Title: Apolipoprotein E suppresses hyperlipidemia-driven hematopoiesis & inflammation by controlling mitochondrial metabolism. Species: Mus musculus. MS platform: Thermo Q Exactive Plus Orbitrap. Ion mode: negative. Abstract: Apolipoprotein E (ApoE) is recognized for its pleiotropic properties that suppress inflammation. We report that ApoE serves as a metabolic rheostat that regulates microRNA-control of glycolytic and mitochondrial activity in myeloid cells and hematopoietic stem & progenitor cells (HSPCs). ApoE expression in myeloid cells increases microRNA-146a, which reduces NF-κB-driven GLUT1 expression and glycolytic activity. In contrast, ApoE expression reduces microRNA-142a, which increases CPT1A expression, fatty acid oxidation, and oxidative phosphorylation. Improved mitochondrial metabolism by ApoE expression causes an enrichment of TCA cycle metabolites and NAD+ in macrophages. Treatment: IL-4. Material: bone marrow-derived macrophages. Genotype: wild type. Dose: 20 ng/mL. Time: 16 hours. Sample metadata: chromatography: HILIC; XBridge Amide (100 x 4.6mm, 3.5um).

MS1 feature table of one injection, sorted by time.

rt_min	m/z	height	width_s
4.88	219.8754	1.3e5	12
4.88	121.0341	5.7e4	12
4.91	304.0266	7.3e5	56
4.91	268.0497	1.8e5	61
4.91	138.8903	1.5e5	22
4.91	226.0110	8.2e4	24
4.91	119.0306	7.9e4	21
4.91	194.8560	7.7e4	9
4.91	155.0352	7.0e4	27
4.91	196.8536	6.7e4	10
4.91	340.0714	6.2e4	38
4.91	209.1185	6.0e4	43
4.91	182.9305	5.1e4	15
4.94	132.9004	8.4e5	22
4.94	306.0236	2.8e5	53
4.94	251.0524	1.6e5	27
4.94	216.8808	1.6e5	12
4.94	153.8688	1.1e5	10
4.94	190.8596	1.0e5	10
4.94	192.8565	6.9e4	10
4.94	218.8766	6.9e4	15
4.94	155.8660	5.1e4	15
4.94	200.0932	5.0e4	26
4.94	224.8038	5.0e4	24
4.99	135.9211	2.1e5	24
4.99	171.0949	7.4e4	12
4.99	137.9182	7.1e4	24
5.02	136.8633	1.6e5	27
5.02	62.0214	1.0e5	177
5.02	171.1104	6.3e4	22
5.05	135.0581	6.9e4	19
5.05	162.9934	5.9e4	33
5.08	114.9364	1.8e5	27
5.08	253.1061	1.6e5	33
5.08	141.0224	8.5e4	22
5.08	140.8423	7.2e4	29
5.08	121.0341	6.4e4	12
5.08	118.8994	6.4e4	26
5.08	153.0924	6.2e4	55
5.08	120.8907	6.0e4	27
5.11	134.8653	4.5e5	22
5.11	171.8318	1.2e5	21
5.11	287.2231	7.6e4	43
5.11	304.0521	6.2e4	70
5.14	132.8681	6.4e5	26
5.14	71.0140	6.2e5	34
5.14	119.9471	4.3e5	29
5.14	169.8342	2.2e5	21
5.14	167.8370	2.0e5	21
5.14	269.0799	1.1e5	31
5.14	117.9288	1.1e5	58
5.14	141.0125	8.8e4	19
5.14	121.9998	6.5e4	70
5.14	356.1041	5.9e4	41
5.14	241.0507	5.7e4	14
5.14	154.0877	5.4e4	27
5.14	135.9453	5.1e4	43
5.17	267.0908	4.9e5	84
5.17	91.0304	3.8e5	125
5.17	135.0202	2.1e5	104
5.17	416.0229	2.0e5	110
5.17	121.9442	1.5e5	34
5.17	108.9020	1.2e5	51
5.17	171.0953	6.7e4	7
5.17	133.9920	6.0e4	22
5.19	116.9287	1.1e6	60
5.19	143.0716	1.1e6	10
5.19	242.1765	1.9e5	22
5.19	121.0343	8.2e4	19
5.19	224.0334	7.8e4	27
5.19	110.8991	7.3e4	74
5.19	79.0305	6.0e4	55
5.19	99.0088	5.9e4	65
5.19	231.0627	5.8e4	9
5.22	168.0669	1.2e6	16
5.22	333.0921	4.8e5	24
5.22	160.1063	2.8e5	43
5.22	204.0436	1.5e5	16
5.22	119.0309	7.7e4	55
5.22	206.0406	5.8e4	12
5.22	271.1189	4.9e4	14
5.25	192.0491	2.4e5	22
5.25	188.0567	9.5e4	39
5.25	413.1414	5.4e4	26
5.31	111.0201	7.0e5	38
5.31	150.0564	9.0e4	22
5.31	200.1012	7.3e4	58
5.31	215.7817	7.2e4	34
5.31	267.7482	6.7e4	29
5.34	135.0454	1.0e6	50
5.34	178.8156	3.6e5	50
5.34	221.0822	1.7e5	36
5.34	194.9062	1.5e5	45
5.34	418.0426	1.2e5	21
5.34	141.0226	1.1e5	38
5.34	249.9909	8.5e4	14
5.34	273.2074	8.3e4	45
5.34	247.9930	7.5e4	17
5.34	277.0600	7.2e4	31
5.34	211.7863	6.5e4	27
5.34	268.0943	5.8e4	43
5.34	173.1081	5.4e4	45
5.37	213.7842	9.2e4	31
5.37	377.1647	8.9e4	33
5.37	60.0199	6.6e4	22
5.37	253.0754	6.3e4	48
5.37	264.7426	4.9e4	27
5.37	212.1011	4.8e4	38
5.40	178.8444	4.0e5	16
5.40	180.8424	3.9e5	14
5.40	179.8447	5.0e4	9
5.42	165.8947	2.9e5	34
5.42	163.8967	2.5e5	34
5.42	141.0114	9.9e4	43
5.42	142.0875	9.8e4	24
5.42	259.7317	9.4e4	27
5.42	255.0644	5.6e4	51
5.45	199.0979	6.4e5	62
5.45	129.0196	6.2e5	34
5.45	303.0491	5.3e5	113
5.45	222.7651	3.8e5	29
5.45	211.0978	3.3e5	74
5.45	254.8823	3.3e5	33
5.45	252.8844	3.0e5	31
5.45	224.7631	2.7e5	36
5.45	176.8176	2.6e5	41
5.45	180.8133	1.9e5	41
5.45	259.1916	1.7e5	62
5.45	267.9829	1.4e5	17
5.45	174.9070	1.3e5	39
5.45	323.0076	1.2e5	16
5.45	244.1637	1.1e5	43
5.45	266.7408	1.1e5	34
5.45	268.7396	1.1e5	33
5.45	269.9807	1.1e5	21
5.45	169.0985	9.0e4	29
5.45	269.1393	8.9e4	41
5.45	155.1080	7.9e4	63
5.45	237.0770	7.8e4	57
5.45	225.1499	4.9e4	45
5.45	214.7836	4.9e4	14
5.48	245.1760	2.4e5	62
5.48	166.0513	1.4e5	33
5.48	321.0098	1.1e5	19
5.48	268.9857	8.8e4	26
5.48	121.0249	8.8e4	19
5.48	137.0279	6.5e4	50
5.48	269.7461	6.4e4	21
5.48	113.0974	5.2e4	28
5.51	220.7672	1.5e5	27
5.51	257.7339	1.0e5	26
5.51	239.0904	9.7e4	39
5.51	266.1611	9.3e4	60
5.51	226.7612	6.6e4	27
5.54	231.1240	3.5e5	98
5.54	207.1029	1.3e5	51
5.54	182.8253	7.8e4	41
5.54	330.8619	6.5e4	26
5.54	160.9222	6.1e4	34
5.57	145.0436	9.3e4	34
5.57	266.9876	8.4e4	26
5.60	136.8778	1.3e5	48
5.60	154.8495	7.1e4	27
5.62	176.9050	1.3e5	39
5.62	121.0254	1.2e5	34
5.62	141.0117	1.2e5	51
5.62	140.0720	9.1e4	58
5.62	225.1135	8.7e4	79
5.62	363.0681	6.9e4	43
5.62	120.9799	5.4e4	21
5.65	100.0040	7.1e5	56
5.65	77.0399	1.1e5	45
5.65	121.0658	5.7e4	55
5.68	177.0560	6.6e5	43
5.68	133.0661	5.6e5	41
5.68	121.0343	1.3e5	10
5.68	138.8756	1.3e5	50
5.68	121.0339	1.0e5	26
5.68	327.0915	9.9e4	31
5.68	236.9531	7.1e4	82
5.68	379.1801	6.5e4	58
5.68	175.1226	6.4e4	65
5.68	259.0645	6.1e4	17
5.68	332.8600	6.0e4	24
5.68	301.2024	5.4e4	69
5.71	209.0458	3.3e5	55
5.71	203.0330	2.9e5	48
5.71	126.9052	2.6e5	56
5.71	151.0403	2.1e5	67
5.71	306.9940	1.9e5	33
5.71	308.9919	1.8e5	33
5.71	163.0403	1.4e5	46
5.71	216.9540	1.3e5	46
5.71	307.1127	1.3e5	27
5.71	191.1080	8.0e4	74
5.71	217.0178	8.0e4	33
5.71	178.9885	6.0e4	43
5.71	91.0555	5.3e4	14
5.74	194.0131	2.9e5	56
5.74	218.9520	1.8e5	41
